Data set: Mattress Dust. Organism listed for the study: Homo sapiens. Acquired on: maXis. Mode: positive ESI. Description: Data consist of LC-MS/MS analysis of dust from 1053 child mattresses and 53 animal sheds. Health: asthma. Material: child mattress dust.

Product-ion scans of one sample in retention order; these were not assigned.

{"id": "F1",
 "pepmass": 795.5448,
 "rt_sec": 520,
 "data": [[795.5425, 100]]}

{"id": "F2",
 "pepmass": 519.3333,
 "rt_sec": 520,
 "data": [[105.0697, 7], [282.2791, 25], [443.3384, 7], [516.8322, 4], [519.3304, 100]]}

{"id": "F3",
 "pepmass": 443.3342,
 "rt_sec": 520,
 "data": [[311.2917, 4], [325.3102, 18], [326.3131, 3], [441.3189, 2], [443.3342, 100]]}

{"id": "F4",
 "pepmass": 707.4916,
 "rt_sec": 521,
 "data": [[704.4688, 1], [707.4900, 100]]}

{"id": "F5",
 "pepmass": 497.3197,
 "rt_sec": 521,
 "data": [[497.3194, 100], [497.8191, 58]]}

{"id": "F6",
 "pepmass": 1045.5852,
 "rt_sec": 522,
 "data": [[105.0715, 5], [383.1818, 10], [1045.5812, 100]]}

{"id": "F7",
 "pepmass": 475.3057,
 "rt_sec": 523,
 "data": [[133.0860, 9], [175.0236, 6], [189.0442, 8], [282.2779, 10], [283.2870, 5], [421.2344, 7], [433.1873, 6], [472.7943, 10], [475.3052, 100]]}

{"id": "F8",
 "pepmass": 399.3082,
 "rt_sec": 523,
 "data": [[311.2943, 12], [312.2992, 3], [399.3075, 100]]}

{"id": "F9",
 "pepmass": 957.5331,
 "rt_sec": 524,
 "data": [[957.5331, 100]]}

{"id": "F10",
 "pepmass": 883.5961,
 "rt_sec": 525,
 "data": [[879.5967, 14], [880.5942, 4], [883.5955, 100]]}

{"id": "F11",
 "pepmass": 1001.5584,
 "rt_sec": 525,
 "data": [[1001.5595, 100]]}

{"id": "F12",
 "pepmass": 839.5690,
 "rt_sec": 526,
 "data": [[133.0865, 2], [839.5674, 100]]}

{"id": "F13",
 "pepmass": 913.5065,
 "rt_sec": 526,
 "data": [[911.5977, 3], [913.5059, 100]]}

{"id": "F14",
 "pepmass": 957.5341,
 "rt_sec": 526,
 "data": [[589.2950, 2], [957.5322, 100]]}

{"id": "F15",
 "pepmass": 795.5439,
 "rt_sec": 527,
 "data": [[133.0843, 1], [425.2120, 1], [426.2198, 1], [795.5424, 100]]}

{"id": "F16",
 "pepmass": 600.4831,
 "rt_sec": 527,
 "data": [[215.1286, 78], [216.1316, 11], [311.2946, 100], [312.2977, 21], [313.3016, 4], [600.4840, 38]]}

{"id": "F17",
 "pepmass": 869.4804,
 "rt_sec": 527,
 "data": [[329.1911, 3], [867.5704, 4], [869.4792, 100]]}

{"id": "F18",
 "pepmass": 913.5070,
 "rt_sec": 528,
 "data": [[913.5057, 100]]}

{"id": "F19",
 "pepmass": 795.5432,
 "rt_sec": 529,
 "data": [[408.3077, 2], [795.5416, 100]]}

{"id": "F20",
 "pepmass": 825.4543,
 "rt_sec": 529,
 "data": [[200.1028, 2], [823.5381, 8], [825.4539, 100]]}

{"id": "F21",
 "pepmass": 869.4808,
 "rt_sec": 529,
 "data": [[271.1487, 2], [419.2273, 2], [869.4792, 100]]}

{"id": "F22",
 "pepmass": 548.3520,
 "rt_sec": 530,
 "data": [[545.3668, 9], [546.3730, 12], [548.3526, 100]]}

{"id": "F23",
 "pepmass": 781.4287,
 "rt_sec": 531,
 "data": [[184.0727, 3], [185.0819, 2], [779.5129, 8], [781.4260, 100]]}

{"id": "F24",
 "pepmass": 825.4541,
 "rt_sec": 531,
 "data": [[259.1135, 2], [287.1448, 2], [391.1942, 2], [825.4545, 100]]}

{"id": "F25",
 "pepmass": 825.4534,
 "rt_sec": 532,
 "data": [[243.1207, 2], [287.1466, 3], [825.4521, 100]]}

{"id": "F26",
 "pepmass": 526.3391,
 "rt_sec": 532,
 "data": [[475.3094, 5], [523.3315, 5], [524.3962, 5], [526.3386, 100]]}

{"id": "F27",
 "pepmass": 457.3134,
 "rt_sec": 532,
 "data": [[315.2203, 4], [317.1553, 4], [399.3065, 12], [400.3101, 3], [457.3140, 100]]}

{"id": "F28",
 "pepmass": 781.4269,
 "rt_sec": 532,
 "data": [[111.0393, 2], [171.0631, 2], [184.0730, 7], [199.0945, 3], [200.0986, 2], [243.1217, 3], [331.1780, 2], [781.4268, 100]]}

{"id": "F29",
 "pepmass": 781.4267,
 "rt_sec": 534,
 "data": [[184.0730, 5], [186.0869, 3], [200.1048, 2], [243.1193, 3], [781.4263, 100]]}

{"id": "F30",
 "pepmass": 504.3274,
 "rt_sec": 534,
 "data": [[308.2927, 5], [397.1714, 7], [415.1790, 12], [433.1911, 6], [501.3766, 6], [502.3292, 9], [504.3260, 100]]}
